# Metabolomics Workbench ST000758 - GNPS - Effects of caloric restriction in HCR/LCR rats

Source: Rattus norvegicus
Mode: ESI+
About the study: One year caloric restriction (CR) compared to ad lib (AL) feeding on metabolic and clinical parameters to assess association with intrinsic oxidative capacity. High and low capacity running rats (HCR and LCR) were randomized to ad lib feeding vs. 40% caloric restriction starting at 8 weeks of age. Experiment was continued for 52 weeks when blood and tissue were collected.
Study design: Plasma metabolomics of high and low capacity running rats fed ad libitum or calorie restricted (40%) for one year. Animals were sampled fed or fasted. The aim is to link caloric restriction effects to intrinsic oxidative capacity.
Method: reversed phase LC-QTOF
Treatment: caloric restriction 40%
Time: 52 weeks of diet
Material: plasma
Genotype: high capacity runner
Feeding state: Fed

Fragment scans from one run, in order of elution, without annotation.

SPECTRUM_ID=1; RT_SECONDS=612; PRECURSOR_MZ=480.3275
88.1140 / 999
89.1169 / 325
102.1291 / 57
480.3319 / 203

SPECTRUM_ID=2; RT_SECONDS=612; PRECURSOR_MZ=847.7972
547.4696 / 291
548.4733 / 527
549.4847 / 597
550.4883 / 982
551.5000 / 109
552.5038 / 185
573.4850 / 519
574.4885 / 999
575.5004 / 404
576.5036 / 811
578.5194 / 83
601.5154 / 210
602.5197 / 530
830.7264 / 330

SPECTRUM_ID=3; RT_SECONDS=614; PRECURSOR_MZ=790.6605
303.2329 / 77
367.3345 / 63
369.3513 / 999
671.5759 / 292
790.6598 / 468

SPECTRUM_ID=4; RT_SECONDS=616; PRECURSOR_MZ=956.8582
102.1289 / 316
939.7541 / 129
956.8546 / 999

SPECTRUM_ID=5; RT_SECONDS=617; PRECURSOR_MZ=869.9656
184.0724 / 179
535.5083 / 244
537.4810 / 358
537.4987 / 214
549.4960 / 185
551.5015 / 866
561.4890 / 999
575.4882 / 961
575.5291 / 126
577.4983 / 190
577.5183 / 127
782.5559 / 516
782.5907 / 295
811.6328 / 450

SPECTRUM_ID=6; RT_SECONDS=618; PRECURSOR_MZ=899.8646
263.2378 / 52
575.5021 / 60
576.5058 / 104
599.5012 / 591
600.5044 / 862
601.5164 / 741
602.5189 / 999
603.5340 / 123
604.5356 / 236
625.5162 / 55
626.5205 / 115
864.7478 / 115
882.7579 / 898
896.8863 / 75

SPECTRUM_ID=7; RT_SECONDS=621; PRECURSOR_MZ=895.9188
88.1134 / 726
89.1163 / 261
523.4753 / 647
551.4993 / 999
576.5077 / 219
591.8224 / 495
592.8370 / 422
593.8353 / 489
607.8572 / 296
623.4936 / 224
848.6684 / 394
860.7084 / 655
877.7229 / 261
878.7191 / 495

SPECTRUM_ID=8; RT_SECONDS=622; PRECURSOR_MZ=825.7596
523.4725 / 23
524.4711 / 75
525.4745 / 103
526.4779 / 74
549.4882 / 18
550.4866 / 108
551.4922 / 232
552.4955 / 214
553.5048 / 73
554.5095 / 60
578.5208 / 43
579.5202 / 97
580.5246 / 95
825.7618 / 999

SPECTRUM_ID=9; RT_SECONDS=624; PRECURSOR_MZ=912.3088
599.4918 / 28
606.8420 / 17
607.8489 / 192
608.8570 / 217
609.8612 / 167
610.8691 / 120
611.8755 / 114
612.8824 / 70
613.5199 / 21
613.8856 / 24
615.5330 / 54
631.6216 / 21
895.7708 / 39
912.3036 / 999

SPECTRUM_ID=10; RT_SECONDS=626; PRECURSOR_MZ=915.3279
609.8627 / 87
610.8688 / 704
611.8754 / 725
612.8812 / 520
613.8867 / 212
915.3248 / 999

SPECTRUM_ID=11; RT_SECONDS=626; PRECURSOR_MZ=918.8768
88.1138 / 40
612.8825 / 103
613.8872 / 999
614.8925 / 471

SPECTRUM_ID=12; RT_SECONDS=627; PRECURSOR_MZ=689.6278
369.3511 / 777
370.3547 / 999

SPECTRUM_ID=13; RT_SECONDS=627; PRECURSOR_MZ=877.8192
575.4996 / 115
576.5060 / 459
577.5102 / 877
578.5163 / 999
579.5244 / 791
580.5274 / 591
601.5152 / 76
602.5214 / 421
603.5246 / 835
604.5280 / 735
605.5411 / 43
860.7651 / 277

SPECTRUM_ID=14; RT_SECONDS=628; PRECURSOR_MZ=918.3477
611.9061 / 63
612.8842 / 344
613.8898 / 999
614.8973 / 331
615.5156 / 66
615.8962 / 69
915.4018 / 48
918.3475 / 683

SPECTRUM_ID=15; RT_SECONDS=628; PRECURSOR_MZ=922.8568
264.2682 / 128
577.5168 / 70
600.6059 / 77
612.8854 / 66
613.8896 / 136
614.8929 / 103
615.8974 / 83
616.8962 / 119
617.9026 / 97
618.6152 / 999
634.8649 / 48
922.8544 / 262

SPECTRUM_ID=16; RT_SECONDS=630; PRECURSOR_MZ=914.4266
608.8588 / 89
609.8633 / 882
610.8702 / 999
611.8765 / 772
612.8810 / 434
613.8881 / 187

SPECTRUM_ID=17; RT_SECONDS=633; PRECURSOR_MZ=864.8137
563.4956 / 410
564.5046 / 673
565.5087 / 999
566.5181 / 664
567.5211 / 586
576.5042 / 529
577.5074 / 741
578.5189 / 307
579.5229 / 311
589.5197 / 198
590.5208 / 710
591.5220 / 942
604.5367 / 361
605.5388 / 395

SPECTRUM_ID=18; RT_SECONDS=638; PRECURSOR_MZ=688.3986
147.1143 / 55
193.2002 / 52
369.3493 / 999
653.4889 / 77

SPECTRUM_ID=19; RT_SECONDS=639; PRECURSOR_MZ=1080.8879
149.0234 / 97
279.1594 / 58
369.3503 / 159
391.2826 / 999
408.3051 / 49
690.6161 / 128

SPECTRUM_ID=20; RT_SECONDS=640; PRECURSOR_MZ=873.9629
184.0737 / 122
574.5294 / 148
575.5046 / 372
575.5411 / 132
576.4819 / 89
576.5129 / 699
599.4988 / 115
600.5091 / 435
786.5989 / 999
800.7105 / 254
815.6613 / 83
855.7055 / 158
856.7410 / 382
856.7728 / 256

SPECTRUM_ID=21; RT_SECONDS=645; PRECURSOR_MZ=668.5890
369.3508 / 410
370.3546 / 999
371.3582 / 694

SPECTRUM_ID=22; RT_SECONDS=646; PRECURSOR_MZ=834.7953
184.0740 / 56
535.5059 / 187
537.5201 / 999
561.5213 / 939
575.5013 / 284
577.5165 / 65
589.5496 / 86
817.7520 / 137

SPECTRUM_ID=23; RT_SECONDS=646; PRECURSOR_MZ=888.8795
264.2707 / 180
577.5048 / 50
587.5232 / 66
589.5099 / 50
591.5070 / 48
591.5640 / 54
601.5100 / 106
604.5986 / 84
614.6197 / 85
615.5224 / 73
619.5670 / 47
632.6304 / 999
856.6926 / 56
856.7217 / 118

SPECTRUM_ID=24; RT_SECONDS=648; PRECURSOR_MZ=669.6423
369.3510 / 247
370.3542 / 773
371.3574 / 999
372.3613 / 431

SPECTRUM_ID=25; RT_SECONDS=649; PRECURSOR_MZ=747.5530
147.1162 / 15
161.1317 / 14
175.1505 / 13
184.0756 / 16
203.1792 / 16
243.2133 / 14
319.1937 / 223
337.2057 / 40
369.3501 / 273
379.2132 / 83
730.7694 / 11
747.5571 / 999

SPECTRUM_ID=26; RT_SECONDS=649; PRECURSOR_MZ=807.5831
319.1948 / 129
369.3529 / 161
379.2153 / 76
747.5554 / 999
807.5746 / 218

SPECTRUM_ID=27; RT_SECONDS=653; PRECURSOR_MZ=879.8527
577.5167 / 564
578.5197 / 999
579.5318 / 500
580.5353 / 932
605.5469 / 419
606.5511 / 907

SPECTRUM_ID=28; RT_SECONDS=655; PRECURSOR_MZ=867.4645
579.5304 / 999
580.5339 / 727

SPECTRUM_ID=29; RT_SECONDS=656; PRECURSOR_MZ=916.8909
264.2677 / 120
614.6197 / 73
632.6302 / 999
856.8004 / 71

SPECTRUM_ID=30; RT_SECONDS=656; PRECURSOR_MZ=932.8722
576.5024 / 112
602.5214 / 304
603.5287 / 940
604.5319 / 198
605.5365 / 293
630.5515 / 173
631.5605 / 614
632.5659 / 445
633.5701 / 999
634.5811 / 377
635.5902 / 636
658.5817 / 98
659.5878 / 165
915.8261 / 268

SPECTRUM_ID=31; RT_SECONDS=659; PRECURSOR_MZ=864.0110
561.5150 / 127
562.5247 / 279
563.5369 / 530
564.5389 / 999
565.5530 / 303
566.5568 / 663
576.5016 / 59
578.5198 / 132
589.5538 / 301
590.5551 / 555
603.5363 / 111
604.5364 / 191
846.7909 / 268
846.8515 / 45

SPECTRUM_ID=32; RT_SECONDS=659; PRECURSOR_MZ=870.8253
579.5230 / 18
580.5341 / 114
581.5388 / 259
582.5406 / 399
583.5445 / 198
783.5835 / 21
870.8263 / 999

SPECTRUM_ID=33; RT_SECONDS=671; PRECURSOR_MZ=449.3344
59.0637 / 819
102.1274 / 137
449.3320 / 999

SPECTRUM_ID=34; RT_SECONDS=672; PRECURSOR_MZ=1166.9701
369.3501 / 164
427.3575 / 60
429.3714 / 223
430.3812 / 58
445.3667 / 999
462.3881 / 47
687.6238 / 72
745.5714 / 48
763.5804 / 177
1113.8921 / 49
1131.9294 / 297
1148.9513 / 83
1149.9398 / 463
1166.9574 / 821

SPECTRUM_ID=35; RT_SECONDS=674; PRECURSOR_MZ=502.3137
88.1134 / 467
102.1262 / 25
359.2041 / 34
369.3508 / 126
467.3702 / 52
485.3391 / 39
502.3154 / 999

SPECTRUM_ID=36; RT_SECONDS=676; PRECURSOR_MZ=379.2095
102.1263 / 295
149.0218 / 871
172.9429 / 228
214.9554 / 999
232.9622 / 198
253.1592 / 206
256.9680 / 277
275.0107 / 144
297.9968 / 299
326.2322 / 156
361.2207 / 329
362.2769 / 659
362.3048 / 494
379.2072 / 421

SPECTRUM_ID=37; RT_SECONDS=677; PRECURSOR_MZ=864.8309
535.5074 / 42
563.5361 / 279
565.5486 / 764
577.5142 / 143
591.5656 / 964
593.5771 / 149
605.5549 / 109
619.5972 / 57
847.7189 / 58
847.7982 / 162
847.8283 / 145
864.8326 / 999

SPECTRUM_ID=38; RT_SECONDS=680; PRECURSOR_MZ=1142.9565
369.3479 / 43
429.3707 / 999
445.3659 / 393
1107.9225 / 70
1125.9352 / 193
1142.9611 / 313

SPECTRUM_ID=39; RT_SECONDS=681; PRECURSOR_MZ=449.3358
59.0628 / 630
102.1273 / 149
407.0111 / 73
449.3395 / 999

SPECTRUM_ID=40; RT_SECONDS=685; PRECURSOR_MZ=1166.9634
429.3713 / 999
445.3671 / 531
1131.9286 / 50
1149.9346 / 210
1166.9569 / 323

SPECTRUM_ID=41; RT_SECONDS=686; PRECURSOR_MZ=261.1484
88.1153 / 102
98.9749 / 999
99.9795 / 171
139.9996 / 236
140.9902 / 102
141.0042 / 301
158.0166 / 151
159.0086 / 396
159.0316 / 86
159.9911 / 87
160.0363 / 94
201.0614 / 320
220.0638 / 76
242.9734 / 107

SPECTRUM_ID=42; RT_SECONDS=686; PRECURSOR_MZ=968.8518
367.3353 / 165
369.3515 / 783
647.5805 / 158
671.5760 / 45
968.8491 / 999

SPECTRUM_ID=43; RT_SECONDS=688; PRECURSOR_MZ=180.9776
61.0674 / 391
79.0575 / 164
91.0586 / 88
98.9039 / 184
98.9759 / 536
103.9552 / 94
107.0866 / 191
121.1228 / 999
121.9666 / 204
123.0507 / 205
139.9642 / 419
163.0385 / 118
163.1123 / 236
180.9738 / 269

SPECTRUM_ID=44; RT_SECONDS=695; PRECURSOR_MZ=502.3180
88.1133 / 401
102.1317 / 25
221.1540 / 25
285.2433 / 42
313.2713 / 21
359.2013 / 22
369.3506 / 104
467.3076 / 21
467.4164 / 36
485.3413 / 104
502.3143 / 999

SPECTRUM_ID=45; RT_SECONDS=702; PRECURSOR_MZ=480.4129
88.1136 / 999
89.1167 / 362
90.1197 / 70
102.1291 / 78
445.3546 / 99
463.3672 / 83

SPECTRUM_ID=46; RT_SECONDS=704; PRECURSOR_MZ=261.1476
98.9760 / 999
99.9786 / 386
116.9850 / 100
140.0016 / 207
141.0048 / 220
141.0428 / 119
158.9987 / 234
159.0298 / 182
159.9125 / 78
159.9992 / 290
198.9923 / 87
200.0502 / 102
200.9742 / 88
201.0527 / 416

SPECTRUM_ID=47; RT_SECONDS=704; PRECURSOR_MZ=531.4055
85.1021 / 52
105.0028 / 555
149.0178 / 137
273.1874 / 154
291.1971 / 414
345.2112 / 521
389.2061 / 111
429.1703 / 464
470.9877 / 243
489.2963 / 372
496.4484 / 999
529.6908 / 258

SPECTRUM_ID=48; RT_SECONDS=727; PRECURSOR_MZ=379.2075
88.1153 / 146
102.1300 / 131
149.0238 / 808
172.9412 / 137
214.9532 / 999
232.9654 / 208
256.9654 / 270
258.9658 / 376
275.0134 / 280
276.9757 / 162
300.8875 / 214
318.9999 / 174
319.2014 / 162
379.2031 / 581

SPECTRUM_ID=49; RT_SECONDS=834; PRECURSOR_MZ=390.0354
88.1137 / 347
102.1296 / 130
181.0162 / 209
223.0581 / 136
239.0584 / 116
263.2350 / 174
285.9582 / 127
297.0881 / 203
349.0587 / 240
355.0713 / 161
355.2419 / 252
355.2848 / 999
373.2194 / 145
373.3057 / 538

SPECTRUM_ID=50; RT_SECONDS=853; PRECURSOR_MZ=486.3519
59.0634 / 114
88.1131 / 999
102.1302 / 134

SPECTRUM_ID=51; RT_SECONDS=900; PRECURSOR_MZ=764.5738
88.1127 / 6
102.1279 / 121
184.0727 / 7
413.2668 / 9
579.5329 / 133
617.1788 / 29
764.5691 / 999

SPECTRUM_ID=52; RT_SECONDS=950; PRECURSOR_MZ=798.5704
149.0234 / 173
167.0337 / 60
279.1579 / 94
391.2832 / 999

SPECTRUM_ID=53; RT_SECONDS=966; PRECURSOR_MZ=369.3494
147.1161 / 46
161.1313 / 59
164.9531 / 227
182.9646 / 94
192.9599 / 85
221.0086 / 65
266.9786 / 878
309.0532 / 48
311.1272 / 65
327.0766 / 77
369.3500 / 999

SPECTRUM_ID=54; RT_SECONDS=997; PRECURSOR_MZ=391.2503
149.0238 / 999
167.0340 / 134
279.1591 / 70

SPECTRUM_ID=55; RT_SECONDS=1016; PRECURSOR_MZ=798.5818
149.0233 / 187
167.0340 / 69
279.1595 / 81
391.2831 / 999
798.5857 / 202

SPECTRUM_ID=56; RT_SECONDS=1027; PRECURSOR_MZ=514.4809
88.1137 / 999
514.4783 / 952

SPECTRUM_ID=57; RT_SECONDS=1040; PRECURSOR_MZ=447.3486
102.1285 / 112
149.0225 / 871
167.0343 / 169
298.9713 / 104
299.0196 / 52
307.1950 / 53
308.9948 / 71
333.3030 / 174
342.9735 / 260
350.3231 / 94
365.1358 / 230
387.0256 / 138
406.3192 / 81
447.3475 / 999

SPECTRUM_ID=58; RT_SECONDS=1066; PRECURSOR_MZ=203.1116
82.9991 / 634
101.0091 / 999
101.9507 / 58
119.0188 / 207
143.0189 / 157
143.0549 / 506
161.0274 / 96
161.0656 / 266
161.0962 / 40
161.9674 / 88
203.1111 / 202

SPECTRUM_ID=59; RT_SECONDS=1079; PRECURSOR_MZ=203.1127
82.9993 / 598
101.0092 / 999
111.0048 / 230
119.0206 / 249
123.0790 / 146
125.0251 / 136
143.0150 / 105
143.0249 / 113
143.0376 / 105
143.0548 / 480
161.0306 / 173
161.0640 / 543
168.1034 / 151
203.1139 / 222

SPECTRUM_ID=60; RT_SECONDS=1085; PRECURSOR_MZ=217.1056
55.0577 / 70
98.9755 / 731
111.0444 / 50
128.0591 / 65
132.9269 / 60
155.0702 / 105
157.0173 / 282
158.0070 / 84
173.0807 / 82
175.0275 / 109
175.0634 / 124
182.0881 / 54
200.0979 / 66
217.1055 / 999

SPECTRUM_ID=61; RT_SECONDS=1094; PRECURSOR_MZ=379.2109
149.0238 / 219
154.9323 / 107
172.9434 / 130
196.9436 / 117
214.9526 / 999
232.9628 / 140
256.9665 / 252
256.9977 / 83
258.9404 / 86
275.0063 / 75
276.9555 / 105
318.9693 / 68
319.0025 / 93
319.0338 / 78

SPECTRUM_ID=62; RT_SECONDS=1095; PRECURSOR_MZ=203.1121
82.9985 / 533
101.0095 / 999
101.9531 / 51
111.0036 / 48
119.0187 / 255
143.0188 / 188
143.0561 / 585
161.0297 / 120
161.0689 / 233
161.9644 / 62
173.1060 / 64
186.0760 / 48
186.1184 / 76
203.1129 / 209
